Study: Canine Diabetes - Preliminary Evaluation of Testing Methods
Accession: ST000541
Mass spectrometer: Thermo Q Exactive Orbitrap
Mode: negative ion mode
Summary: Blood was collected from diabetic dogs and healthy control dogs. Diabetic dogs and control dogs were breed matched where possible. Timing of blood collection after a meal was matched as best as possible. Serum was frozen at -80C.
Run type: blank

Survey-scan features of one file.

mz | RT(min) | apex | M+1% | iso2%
239.1288 | 11.39 | 2.7e4 | - | -
143.0361 | 11.41 | 3.6e4 | - | -
119.0364 | 11.41 | 2.8e4 | - | -
88.9877 | 11.41 | 1.6e5 | - | -
93.0074 | 11.41 | 8.8e4 | - | -
88.0036 | 11.41 | 6.4e4 | - | -
221.0819 | 11.42 | 5.6e4 | 15 | -
190.0510 | 11.42 | 5.1e4 | - | -
264.1239 | 11.42 | 3.8e4 | - | -
311.1862 | 11.42 | 2.8e4 | - | -
315.1813 | 11.43 | 1.4e5 | 18 | -
155.1078 | 11.46 | 4.8e4 | - | -
201.1496 | 11.47 | 2.8e4 | - | -
186.0785 | 11.47 | 2.4e4 | - | -
88.0036 | 11.49 | 6.6e4 | - | -
129.8705 | 11.49 | 2.7e4 | - | -
207.9311 | 11.50 | 4.8e4 | - | -
248.9796 | 11.50 | 4.0e4 | - | -
88.9877 | 11.50 | 1.5e5 | - | -
265.1420 | 11.50 | 3.9e4 | 20 | -
183.1025 | 11.50 | 2.7e4 | - | -
142.0411 | 11.52 | 2.5e4 | - | -
91.0296 | 11.52 | 4.6e4 | - | -
331.2490 | 11.55 | 7.5e4 | 24 | -
179.0711 | 11.55 | 2.7e4 | - | -
270.2075 | 11.56 | 3.6e4 | 20 | -
88.9877 | 11.56 | 1.6e5 | - | -
201.1496 | 11.57 | 7.0e4 | 13 | -
316.9477 | 11.57 | 6.4e4 | - | -
98.0245 | 11.59 | 6.6e4 | - | -
93.0075 | 11.61 | 8.2e4 | - | -
90.9333 | 11.61 | 5.6e4 | - | -
251.0924 | 11.64 | 6.6e4 | - | -
207.1026 | 11.64 | 6.6e4 | 13 | -
387.1922 | 11.64 | 4.9e4 | 21 | -
366.2133 | 11.64 | 2.6e4 | - | -
157.0119 | 11.65 | 2.7e4 | - | -
253.1445 | 11.65 | 8.4e4 | 16 | -
465.2082 | 11.65 | 4.5e4 | 30 | -
365.2099 | 11.66 | 1.2e5 | - | -
459.1914 | 11.66 | 4.6e4 | 23 | -
367.2066 | 11.66 | 4.2e4 | - | -
267.0662 | 11.66 | 5.6e4 | 15 | -
237.1131 | 11.67 | 3.3e4 | - | -
91.0297 | 11.67 | 4.6e4 | - | -
223.1339 | 11.67 | 3.0e4 | - | -
168.0025 | 11.67 | 2.4e4 | - | -
201.1496 | 11.68 | 5.6e4 | 14 | -
90.9810 | 11.68 | 3.2e4 | - | -
331.2497 | 11.69 | 1.1e5 | 19 | -
93.0074 | 11.70 | 8.5e4 | - | -
500.2786 | 11.71 | 3.1e4 | - | -
127.8737 | 11.73 | 4.0e4 | - | -
235.9260 | 11.73 | 2.9e4 | - | -
88.9877 | 11.75 | 1.0e5 | - | -
90.9333 | 11.76 | 6.8e4 | - | -
322.8866 | 11.76 | 3.0e4 | - | -
193.0869 | 11.78 | 6.8e4 | 17 | -
325.2019 | 11.81 | 1.1e5 | 18 | -
93.0075 | 11.81 | 8.4e4 | - | -
253.1809 | 11.81 | 3.9e4 | 17 | -
313.1656 | 11.81 | 3.0e4 | - | -
90.9333 | 11.84 | 6.0e4 | - | -
236.1417 | 11.84 | 2.7e4 | - | -
187.1338 | 11.84 | 2.6e4 | - | -
287.2227 | 11.85 | 4.6e4 | 19 | -
241.1445 | 11.86 | 4.6e4 | - | -
331.2492 | 11.88 | 1.2e5 | 20 | -
93.0075 | 11.88 | 8.6e4 | - | -
315.2539 | 11.89 | 2.5e4 | - | -
307.1551 | 11.90 | 9.7e4 | 19 | -
88.9877 | 11.91 | 9.1e4 | - | -
90.9816 | 11.92 | 2.3e4 | - | -
305.0819 | 11.93 | 2.7e4 | - | -
117.0193 | 11.93 | 5.9e4 | - | -
401.2938 | 11.93 | 3.2e4 | 34 | 39
411.3230 | 11.93 | 2.5e4 | - | -
273.2072 | 11.99 | 2.6e4 | - | -
257.1758 | 12.00 | 9.8e4 | 17 | -
183.1025 | 12.01 | 5.0e4 | - | -
201.1497 | 12.01 | 4.6e4 | - | -
377.1583 | 12.01 | 3.6e4 | - | -
93.0075 | 12.03 | 8.8e4 | - | -
112.9548 | 12.05 | 2.8e4 | - | -
90.9333 | 12.06 | 7.2e4 | - | -
90.9816 | 12.06 | 2.5e4 | - | -
191.1077 | 12.06 | 2.6e4 | - | -
166.0510 | 12.07 | 4.3e4 | - | -
279.1600 | 12.07 | 8.4e4 | 20 | -
261.1493 | 12.07 | 3.2e4 | - | -
500.2784 | 12.08 | 8.8e4 | 36 | -
384.9352 | 12.08 | 2.7e4 | - | -
211.1340 | 12.09 | 2.9e4 | - | -
236.1416 | 12.10 | 8.8e4 | 17 | -
177.0920 | 12.10 | 8.3e4 | 9 | -
220.1459 | 12.11 | 7.4e4 | - | -
113.0189 | 12.11 | 2.4e4 | - | -
236.1056 | 12.11 | 1.4e5 | 13 | -
221.1543 | 12.11 | 1.3e5 | 16 | -
329.1524 | 12.11 | 1.2e5 | 21 | 28
